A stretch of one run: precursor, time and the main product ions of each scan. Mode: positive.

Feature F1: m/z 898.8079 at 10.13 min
m_z 576.505, abundance 0.04 / m_z 577.507, abundance 0.03 / m_z 597.485, abundance 0.06 / m_z 598.490, abundance 0.27 / m_z 599.497, abundance 0.53 / m_z 600.506, abundance 0.85 / m_z 601.510, abundance 1.00 / m_z 602.519, abundance 0.28 / m_z 603.524, abundance 0.28 / m_z 624.502, abundance 0.03 / m_z 863.733, abundance 0.07 / m_z 881.747, abundance 0.83 / m_z 895.878, abundance 0.05

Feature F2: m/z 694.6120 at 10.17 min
m_z 135.080, abundance 0.02 / m_z 149.133, abundance 0.02 / m_z 153.091, abundance 0.05 / m_z 163.148, abundance 0.02 / m_z 187.112, abundance 0.02 / m_z 191.107, abundance 0.02 / m_z 191.179, abundance 0.03 / m_z 205.122, abundance 0.02 / m_z 205.194, abundance 0.02 / m_z 219.138, abundance 0.04 / m_z 247.242, abundance 0.02 / m_z 265.254, abundance 0.03 / m_z 407.257, abundance 0.01 / m_z 417.337, abundance 0.05 / m_z 431.352, abundance 0.01 / m_z 457.368, abundance 0.11 / m_z 471.384, abundance 0.04 / m_z 485.398, abundance 0.05 / m_z 579.534, abundance 0.55 / m_z 621.521, abundance 0.02 / m_z 677.586, abundance 0.23 / m_z 694.613, abundance 1.00

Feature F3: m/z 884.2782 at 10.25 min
m_z 551.496, abundance 0.01 / m_z 563.503, abundance 0.03 / m_z 578.811, abundance 0.03 / m_z 579.820, abundance 0.32 / m_z 580.830, abundance 0.24 / m_z 581.834, abundance 0.10 / m_z 582.838, abundance 0.01 / m_z 585.490, abundance 0.01 / m_z 587.505, abundance 0.02 / m_z 589.515, abundance 0.01 / m_z 601.523, abundance 0.01 / m_z 610.877, abundance 0.02 / m_z 611.498, abundance 0.01 / m_z 611.876, abundance 0.15 / m_z 612.885, abundance 0.14 / m_z 613.896, abundance 0.05 / m_z 614.906, abundance 0.01 / m_z 625.519, abundance 0.01 / m_z 627.528, abundance 0.01 / m_z 866.830, abundance 0.03 / m_z 867.734, abundance 0.03 / m_z 884.281, abundance 1.00

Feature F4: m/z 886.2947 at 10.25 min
m_z 564.511, abundance 0.01 / m_z 579.825, abundance 0.01 / m_z 580.828, abundance 0.06 / m_z 581.834, abundance 0.55 / m_z 582.834, abundance 0.04 / m_z 588.501, abundance 0.01 / m_z 601.502, abundance 0.01 / m_z 612.887, abundance 0.02 / m_z 613.888, abundance 0.31 / m_z 614.897, abundance 0.03 / m_z 867.813, abundance 0.01 / m_z 867.852, abundance 0.01 / m_z 868.757, abundance 0.01 / m_z 869.740, abundance 0.01 / m_z 886.294, abundance 1.00

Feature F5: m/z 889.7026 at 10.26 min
m_z 59.063, abundance 0.01 / m_z 203.175, abundance 0.01 / m_z 219.210, abundance 0.01 / m_z 233.221, abundance 0.01 / m_z 367.348, abundance 0.01 / m_z 369.351, abundance 0.15 / m_z 465.299, abundance 0.02 / m_z 497.381, abundance 0.01 / m_z 521.361, abundance 0.05 / m_z 573.497, abundance 0.01 / m_z 582.840, abundance 0.02 / m_z 583.857, abundance 0.01 / m_z 601.495, abundance 0.01 / m_z 614.911, abundance 0.01 / m_z 667.545, abundance 0.01 / m_z 693.551, abundance 0.01 / m_z 833.637, abundance 0.01 / m_z 836.890, abundance 0.01 / m_z 872.697, abundance 0.01 / m_z 872.739, abundance 0.03 / m_z 886.825, abundance 0.01 / m_z 889.713, abundance 1.00

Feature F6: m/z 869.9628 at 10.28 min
m_z 184.078, abundance 0.27 / m_z 369.357, abundance 0.24 / m_z 551.523, abundance 0.11 / m_z 575.499, abundance 0.19 / m_z 782.565, abundance 1.00 / m_z 836.572, abundance 0.36 / m_z 851.740, abundance 0.18 / m_z 852.760, abundance 0.27

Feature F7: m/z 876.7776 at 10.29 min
m_z 264.242, abundance 0.01 / m_z 574.479, abundance 0.01 / m_z 575.499, abundance 0.03 / m_z 576.504, abundance 0.06 / m_z 577.510, abundance 0.11 / m_z 578.516, abundance 0.12 / m_z 579.521, abundance 0.08 / m_z 580.516, abundance 0.01 / m_z 580.541, abundance 0.02 / m_z 581.531, abundance 0.01 / m_z 599.503, abundance 0.01 / m_z 600.505, abundance 0.02 / m_z 601.509, abundance 0.04 / m_z 601.545, abundance 0.01 / m_z 602.513, abundance 0.08 / m_z 603.517, abundance 0.08 / m_z 604.526, abundance 0.01 / m_z 841.736, abundance 0.01 / m_z 841.759, abundance 0.01 / m_z 858.753, abundance 0.01 / m_z 859.754, abundance 0.10 / m_z 876.783, abundance 1.00

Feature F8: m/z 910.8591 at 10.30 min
m_z 264.268, abundance 0.13 / m_z 339.289, abundance 0.13 / m_z 563.506, abundance 0.11 / m_z 575.505, abundance 0.16 / m_z 577.519, abundance 1.00 / m_z 589.520, abundance 0.39 / m_z 591.536, abundance 0.13 / m_z 599.500, abundance 0.36 / m_z 601.516, abundance 0.43 / m_z 603.531, abundance 0.15 / m_z 605.605, abundance 0.28 / m_z 606.610, abundance 0.18 / m_z 611.504, abundance 0.50 / m_z 612.601, abundance 0.11 / m_z 613.518, abundance 0.16 / m_z 625.522, abundance 0.09 / m_z 630.619, abundance 0.10 / m_z 637.519, abundance 0.57 / m_z 651.528, abundance 0.08 / m_z 881.760, abundance 0.10 / m_z 892.846, abundance 0.93 / m_z 893.760, abundance 0.61

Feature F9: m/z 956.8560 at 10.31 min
m_z 88.114, abundance 0.01 / m_z 102.129, abundance 0.11 / m_z 219.176, abundance 0.01 / m_z 291.233, abundance 0.01 / m_z 369.354, abundance 0.01 / m_z 631.530, abundance 0.01 / m_z 652.603, abundance 0.04 / m_z 655.489, abundance 0.01 / m_z 939.769, abundance 0.12 / m_z 953.768, abundance 0.01 / m_z 956.852, abundance 1.00

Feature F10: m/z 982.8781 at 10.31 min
m_z 60.084, abundance 0.01 / m_z 102.129, abundance 0.22 / m_z 369.354, abundance 0.03 / m_z 614.443, abundance 0.01 / m_z 657.500, abundance 0.01 / m_z 663.574, abundance 0.01 / m_z 726.533, abundance 0.01 / m_z 905.712, abundance 0.01 / m_z 947.856, abundance 0.01 / m_z 965.710, abundance 0.01 / m_z 965.740, abundance 0.04 / m_z 965.885, abundance 0.01 / m_z 982.875, abundance 1.00

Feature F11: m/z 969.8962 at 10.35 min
m_z 88.113, abundance 1.00 / m_z 89.116, abundance 0.11 / m_z 369.350, abundance 0.08 / m_z 952.878, abundance 0.06

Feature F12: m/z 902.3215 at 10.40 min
m_z 369.351, abundance 0.07 / m_z 578.520, abundance 0.02 / m_z 579.524, abundance 0.02 / m_z 580.527, abundance 0.01 / m_z 596.856, abundance 0.04 / m_z 597.862, abundance 0.54 / m_z 598.868, abundance 0.04 / m_z 601.517, abundance 0.05 / m_z 602.523, abundance 0.11 / m_z 603.530, abundance 0.06 / m_z 604.537, abundance 0.06 / m_z 605.539, abundance 0.02 / m_z 612.888, abundance 0.02 / m_z 613.892, abundance 0.27 / m_z 614.899, abundance 0.02 / m_z 627.523, abundance 0.01 / m_z 628.531, abundance 0.01 / m_z 884.760, abundance 0.02 / m_z 885.772, abundance 0.02 / m_z 902.322, abundance 1.00

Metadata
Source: Rattus norvegicus
Treatment: caloric restriction 40%
Time: 52 weeks of diet
Material: plasma
Feeding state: Fed
Genotype: high capacity runner
Method: reversed phase LC-QTOF
Dataset: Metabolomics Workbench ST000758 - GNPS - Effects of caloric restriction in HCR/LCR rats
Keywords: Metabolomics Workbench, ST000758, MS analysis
